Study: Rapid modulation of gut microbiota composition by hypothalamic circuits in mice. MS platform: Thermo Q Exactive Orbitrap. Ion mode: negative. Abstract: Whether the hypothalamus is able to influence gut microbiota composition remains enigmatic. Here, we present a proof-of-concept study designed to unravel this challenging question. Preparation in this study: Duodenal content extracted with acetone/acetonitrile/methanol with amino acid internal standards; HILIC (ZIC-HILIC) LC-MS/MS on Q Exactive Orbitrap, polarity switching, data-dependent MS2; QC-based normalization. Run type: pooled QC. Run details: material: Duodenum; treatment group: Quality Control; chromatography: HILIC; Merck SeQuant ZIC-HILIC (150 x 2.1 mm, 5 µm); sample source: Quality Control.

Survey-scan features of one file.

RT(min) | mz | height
28.29 | 178.9213 | 5.4e4
28.29 | 245.9025 | 3.6e4
28.34 | 218.8767 | 2.9e5
28.34 | 182.9814 | 2.4e5
28.34 | 289.9019 | 2.2e5
28.34 | 332.8951 | 1.6e5
28.34 | 262.8828 | 1.2e5
28.34 | 154.9293 | 6.2e4
28.34 | 390.8539 | 5.8e4
28.34 | 130.0521 | 4.8e4
28.34 | 139.8738 | 4.3e4
28.34 | 453.2859 | 4.1e4
28.34 | 157.9718 | 4.0e4
28.34 | 160.8362 | 4.0e4
28.34 | 174.8659 | 3.6e4
28.34 | 226.9967 | 3.1e4
28.34 | 309.1742 | 2.4e4
28.40 | 197.8904 | 2.9e5
28.40 | 182.8975 | 1.2e5
28.40 | 237.8613 | 6.4e4
28.40 | 280.8541 | 5.2e4
28.40 | 246.9271 | 4.6e4
28.40 | 192.8563 | 4.2e4
28.40 | 303.2327 | 3.8e4
28.40 | 117.0570 | 3.4e4
28.40 | 136.0357 | 3.0e4
28.45 | 247.9885 | 3.4e4
28.45 | 185.8963 | 3.2e4
28.51 | 166.8339 | 2.0e5
28.51 | 232.9318 | 7.6e4
28.51 | 261.8127 | 4.6e4
28.51 | 222.8964 | 4.1e4
28.51 | 138.9081 | 3.6e4
28.51 | 242.8996 | 2.6e4
28.56 | 172.8688 | 1.6e5
28.56 | 189.8706 | 5.4e4
28.56 | 182.9243 | 4.7e4
28.56 | 112.9902 | 4.5e4
28.56 | 322.8388 | 4.0e4
28.56 | 119.9499 | 3.7e4
28.56 | 160.8801 | 3.4e4
28.56 | 204.9325 | 3.4e4
28.56 | 265.9115 | 3.1e4
28.56 | 295.8198 | 3.1e4
28.61 | 182.9816 | 3.6e5
28.61 | 162.8331 | 4.6e4
28.61 | 129.0400 | 4.1e4
28.61 | 115.0161 | 3.9e4
28.61 | 210.8674 | 3.5e4
28.61 | 262.9372 | 3.5e4
28.61 | 173.0474 | 3.0e4
28.67 | 251.8382 | 3.3e4
28.67 | 120.9026 | 3.2e4
28.72 | 91.0270 | 2.2e5
28.72 | 132.9554 | 8.6e4
28.72 | 256.8218 | 6.7e4
28.72 | 246.8948 | 4.6e4
28.72 | 121.9525 | 3.1e4
28.72 | 61.9752 | 2.7e4
28.72 | 170.8882 | 2.4e4
28.77 | 135.9220 | 2.6e5
28.77 | 126.8822 | 1.1e5
28.77 | 187.8733 | 6.6e4
28.77 | 146.9244 | 3.2e4
28.77 | 228.8998 | 3.0e4
28.77 | 210.8432 | 2.8e4
28.83 | 91.9908 | 7.3e4
28.83 | 258.8187 | 5.7e4
28.83 | 153.9010 | 5.3e4
28.83 | 171.0673 | 4.3e4
28.83 | 183.8493 | 3.5e4
28.88 | 187.8723 | 9.4e4
28.88 | 182.9219 | 5.9e4
28.88 | 145.8632 | 5.1e4
28.88 | 224.8275 | 4.1e4
28.88 | 102.0205 | 3.0e4
28.93 | 128.8793 | 7.8e4
28.99 | 91.0275 | 2.6e5
28.99 | 140.0113 | 6.8e4
28.99 | 275.9056 | 4.5e4
28.99 | 303.2327 | 4.2e4
28.99 | 85.0047 | 4.0e4
28.99 | 136.8956 | 3.6e4
28.99 | 170.0549 | 2.9e4
29.04 | 90.9817 | 1.6e5
29.04 | 146.9609 | 7.6e4
29.04 | 282.9404 | 3.8e4
29.04 | 211.8727 | 3.0e4
29.04 | 168.8589 | 2.6e4
29.09 | 83.0255 | 3.6e5
29.09 | 228.9825 | 1.8e5
29.09 | 249.9218 | 6.5e4
29.09 | 188.9337 | 4.6e4
29.09 | 129.9374 | 3.8e4
29.09 | 144.0676 | 3.5e4
29.09 | 365.8320 | 3.3e4
29.09 | 144.9786 | 2.8e4
29.15 | 84.9911 | 1.2e5
29.15 | 193.8549 | 7.5e4
29.15 | 112.9908 | 7.1e4
